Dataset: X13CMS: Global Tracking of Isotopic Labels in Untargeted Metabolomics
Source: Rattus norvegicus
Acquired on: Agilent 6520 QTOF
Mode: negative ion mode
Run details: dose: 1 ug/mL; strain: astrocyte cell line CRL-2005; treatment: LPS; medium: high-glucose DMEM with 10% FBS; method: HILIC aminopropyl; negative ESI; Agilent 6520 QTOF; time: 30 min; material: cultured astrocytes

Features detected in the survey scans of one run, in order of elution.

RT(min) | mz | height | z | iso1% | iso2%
16.93 | 1000.015 | 2.4e3 | - | - | -
16.93 | 1488.953 | 2.4e3 | - | - | -
16.95 | 672.077 | 9.1e3 | - | - | -
16.95 | 695.060 | 4.5e3 | - | - | -
16.95 | 1242.962 | 3.7e3 | - | - | -
16.95 | 1008.483 | 3.6e3 | - | - | -
16.95 | 997.472 | 2.5e3 | - | - | -
16.95 | 1089.474 | 2.5e3 | - | - | -
16.95 | 1050.489 | 2.3e3 | - | - | -
16.96 | 834.006 | 4.3e3 | - | - | -
16.96 | 777.058 | 3.6e3 | - | - | -
16.96 | 918.039 | 2.8e3 | - | - | -
16.96 | 1283.467 | 2.6e3 | - | - | -
16.96 | 1476.951 | 2.3e3 | - | - | -
16.98 | 181.068 | 1.1e4 | - | - | -
16.98 | 969.484 | 2.7e3 | - | - | -
16.98 | 812.030 | 2.7e3 | - | - | -
16.98 | 1218.952 | 2.7e3 | - | - | -
16.98 | 890.956 | 2.5e3 | - | - | -
16.98 | 1440.970 | 2.5e3 | - | - | -
16.98 | 1382.951 | 2.4e3 | - | - | -
16.98 | 1326.964 | 2.4e3 | - | - | -
16.99 | 885.984 | 4.0e3 | - | - | -
16.99 | 506.009 | 3.2e3 | - | - | -
16.99 | 648.032 | 2.5e3 | - | - | -
16.99 | 1255.964 | 2.5e3 | - | - | -
16.99 | 566.033 | 2.5e3 | - | - | -
16.99 | 756.992 | 2.4e3 | - | - | -
17.01 | 966.474 | 2.6e3 | - | - | -
17.01 | 1092.490 | 2.6e3 | - | - | -
17.01 | 1229.955 | 2.5e3 | - | - | -
17.01 | 1313.970 | 2.4e3 | - | - | -
17.01 | 1225.501 | 2.3e3 | - | - | -
17.02 | 435.149 | 6.2e3 | - | - | -
17.02 | 752.008 | 4.5e3 | - | - | -
17.02 | 967.983 | 3.9e3 | - | - | -
17.02 | 588.009 | 3.6e3 | - | - | -
17.02 | 844.480 | 3.4e3 | 2 | 85 | -
17.02 | 207.012 | 2.6e3 | - | - | -
17.02 | 1189.968 | 2.4e3 | - | - | -
17.04 | 815.506 | 3.7e3 | - | - | -
17.04 | 424.009 | 2.8e3 | - | - | -
17.04 | 718.033 | 2.8e3 | - | - | -
17.04 | 1039.470 | 2.5e3 | - | - | -
17.04 | 972.951 | 2.4e3 | - | - | -
17.04 | 1348.979 | 2.4e3 | - | - | -
17.04 | 1336.959 | 2.4e3 | - | - | -
17.05 | 862.020 | 7.0e3 | - | - | -
17.05 | 1026.013 | 3.4e3 | - | - | -
17.05 | 927.486 | 2.5e3 | - | - | -
17.05 | 1007.473 | 2.5e3 | - | - | -
17.07 | 353.146 | 9.1e3 | - | - | -
17.07 | 389.119 | 5.9e3 | - | - | -
17.07 | 814.986 | 5.2e3 | - | - | -
17.07 | 345.067 | 3.8e3 | - | - | -
17.07 | 806.926 | 2.8e3 | - | - | -
17.09 | 1288.975 | 2.9e3 | - | - | -
17.09 | 1161.988 | 2.7e3 | - | - | -
17.09 | 1052.945 | 2.5e3 | - | - | -
17.10 | 944.018 | 4.4e3 | - | - | -
17.10 | 1224.967 | 3.6e3 | - | - | -
17.10 | 1364.944 | 2.9e3 | 1 | 90 | -
17.10 | 1079.989 | 2.8e3 | - | - | -
17.10 | 887.484 | 2.6e3 | - | - | -
17.12 | 288.012 | 8.4e3 | - | - | -
17.12 | 885.482 | 3.5e3 | - | - | -
17.12 | 699.023 | 3.2e3 | - | - | -
17.12 | 1406.966 | 3.0e3 | - | - | -
17.12 | 1201.943 | 2.7e3 | - | - | -
17.12 | 281.246 | 2.7e3 | - | - | -
17.13 | 126.004 | 5.1e3 | - | - | -
17.13 | 785.997 | 3.0e3 | - | - | -
17.13 | 803.483 | 2.9e3 | - | - | -
17.13 | 1272.936 | 2.6e3 | - | - | -
17.13 | 1119.468 | 2.6e3 | 2 | 105 | -
17.13 | 916.971 | 2.4e3 | - | - | -
17.13 | 1269.955 | 2.4e3 | - | - | -
17.13 | 1307.961 | 2.3e3 | - | - | -
17.15 | 780.023 | 1.2e4 | 1 | 28 | -
17.15 | 1025.989 | 3.4e3 | - | - | -
17.15 | 1200.959 | 3.4e3 | - | - | -
17.15 | 1387.947 | 2.7e3 | - | - | -
17.15 | 1257.954 | 2.6e3 | - | - | -
17.15 | 535.021 | 2.5e3 | - | - | -
17.15 | 1298.960 | 2.5e3 | - | - | -
17.15 | 1382.938 | 2.4e3 | - | - | -
17.15 | 1242.461 | 2.3e3 | - | - | -
17.16 | 1049.986 | 4.0e3 | - | - | -
17.16 | 815.490 | 3.0e3 | 2 | 89 | -
17.18 | 79.958 | 7.7e3 | - | - | -
17.18 | 1311.937 | 3.2e3 | - | - | -
17.18 | 1252.951 | 3.0e3 | - | - | -
17.18 | 1065.939 | 2.9e3 | - | - | -
17.18 | 1335.947 | 2.7e3 | - | - | -
17.18 | 1393.934 | 2.6e3 | 1 | 100 | -
17.18 | 998.953 | 2.4e3 | - | - | -
17.20 | 883.981 | 5.0e3 | - | - | -
17.20 | 253.034 | 3.6e3 | - | - | -
17.20 | 844.966 | 3.2e3 | - | - | -
17.20 | 591.039 | 2.5e3 | - | - | -
17.20 | 983.944 | 2.4e3 | - | - | -
17.21 | 836.069 | 4.6e3 | - | - | -
17.21 | 1283.964 | 2.9e3 | - | - | -
17.21 | 1199.956 | 2.9e3 | - | - | -
17.21 | 1269.937 | 2.7e3 | - | - | -
17.21 | 675.977 | 2.6e3 | - | - | -
17.21 | 879.508 | 2.6e3 | - | - | -
17.21 | 1447.931 | 2.5e3 | - | - | -
17.23 | 755.994 | 6.7e3 | - | - | -
17.23 | 897.996 | 3.0e3 | - | - | -
17.23 | 1113.984 | 2.8e3 | - | - | -
17.23 | 1352.925 | 2.7e3 | - | - | -
17.23 | 774.491 | 2.5e3 | - | - | -
17.23 | 839.978 | 2.3e3 | - | - | -
17.23 | 1370.953 | 2.3e3 | - | - | -
17.24 | 509.980 | 4.5e3 | - | - | -
17.24 | 751.994 | 3.8e3 | - | - | -
17.24 | 732.974 | 2.9e3 | - | - | -
17.24 | 1243.955 | 2.6e3 | - | - | -
17.24 | 1201.463 | 2.6e3 | - | - | -
17.24 | 756.987 | 2.5e3 | - | - | -
17.24 | 1254.946 | 2.5e3 | - | - | -
17.24 | 1002.990 | 2.4e3 | - | - | -
17.26 | 925.971 | 5.4e3 | - | - | -
17.26 | 803.985 | 3.2e3 | - | - | -
17.26 | 967.473 | 3.1e3 | - | - | -
17.26 | 1142.490 | 2.5e3 | - | - | -
17.26 | 670.954 | 2.5e3 | - | - | -
17.26 | 1213.474 | 2.4e3 | 2 | 112 | -
17.26 | 1260.929 | 2.3e3 | - | - | -
17.26 | 1225.500 | 2.3e3 | - | - | -
17.27 | 744.027 | 3.8e3 | - | - | -
17.27 | 833.979 | 3.3e3 | - | - | -
17.27 | 1117.953 | 3.1e3 | - | - | -
17.27 | 1423.926 | 2.7e3 | - | - | -
17.27 | 762.974 | 2.4e3 | - | - | -
17.27 | 1351.938 | 2.4e3 | - | - | -
17.29 | 412.182 | 7.9e3 | - | - | -
17.29 | 427.978 | 4.3e3 | - | - | -
17.29 | 1241.962 | 4.0e3 | - | - | -
17.29 | 1271.939 | 3.1e3 | - | - | -
17.29 | 1189.945 | 3.1e3 | - | - | -
17.29 | 1300.940 | 2.7e3 | - | - | -
17.29 | 1247.961 | 2.6e3 | - | - | -
17.29 | 998.465 | 2.5e3 | - | - | -
17.29 | 1257.944 | 2.4e3 | - | - | -
17.29 | 1228.928 | 2.4e3 | - | - | -
17.30 | 617.024 | 3.1e3 | - | - | -
17.30 | 1346.945 | 2.7e3 | - | - | -
17.30 | 1393.913 | 2.5e3 | - | - | -
17.30 | 1325.948 | 2.4e3 | - | - | -
17.32 | 181.965 | 7.3e3 | - | - | -
17.32 | 1158.962 | 4.6e3 | - | - | -
17.32 | 125.010 | 4.0e3 | - | - | -
17.32 | 1008.960 | 3.0e3 | - | - | -
17.32 | 773.481 | 2.8e3 | - | - | -
17.32 | 997.978 | 2.8e3 | - | - | -
17.32 | 1031.987 | 2.8e3 | - | - | -
17.32 | 1288.952 | 2.7e3 | - | - | -
17.32 | 1194.963 | 2.5e3 | - | - | -
17.32 | 1101.481 | 2.4e3 | - | - | -
17.34 | 345.014 | 9.6e3 | - | - | -
17.34 | 924.972 | 4.9e3 | - | - | -
17.34 | 1281.933 | 2.9e3 | - | - | -
17.34 | 940.011 | 2.6e3 | - | - | -
17.34 | 1475.913 | 2.5e3 | - | - | -
17.34 | 778.935 | 2.4e3 | - | - | -
17.35 | 1077.958 | 4.9e3 | - | - | -
17.35 | 492.987 | 4.6e3 | - | - | -
17.35 | 1035.944 | 3.6e3 | - | - | -
17.35 | 1024.938 | 3.1e3 | - | - | -
17.35 | 1324.932 | 2.9e3 | - | - | -
17.35 | 1136.927 | 2.9e3 | - | - | -
17.35 | 757.979 | 2.7e3 | - | - | -
17.35 | 591.024 | 2.7e3 | - | - | -
17.35 | 1079.958 | 2.6e3 | - | - | -
17.35 | 1411.908 | 2.5e3 | - | - | -
17.35 | 1434.921 | 2.4e3 | - | - | -
17.37 | 731.981 | 4.2e3 | - | - | -
17.37 | 1118.952 | 3.5e3 | - | - | -
17.37 | 669.991 | 3.2e3 | - | - | -
17.37 | 1247.942 | 2.7e3 | - | - | -
17.37 | 1347.947 | 2.5e3 | - | - | -
17.38 | 673.980 | 5.7e3 | - | - | -
17.38 | 801.968 | 4.7e3 | - | - | -
17.38 | 1159.958 | 3.9e3 | 1 | 105 | -
17.38 | 1270.937 | 3.3e3 | - | - | -
17.38 | 183.962 | 2.9e3 | - | - | -
17.38 | 1037.457 | 2.8e3 | - | - | -
17.38 | 587.991 | 2.7e3 | - | - | -
17.38 | 1298.933 | 2.6e3 | - | - | -
17.38 | 815.965 | 2.5e3 | - | - | -
17.38 | 1246.896 | 2.5e3 | - | - | -
17.38 | 1476.916 | 2.4e3 | - | - | -
17.40 | 1078.954 | 5.3e3 | - | - | -
17.40 | 591.979 | 4.7e3 | - | - | -
17.40 | 1037.942 | 3.2e3 | - | - | -
17.40 | 1147.928 | 3.1e3 | - | - | -
17.40 | 208.006 | 2.8e3 | - | - | -
17.40 | 1134.935 | 2.5e3 | - | - | -
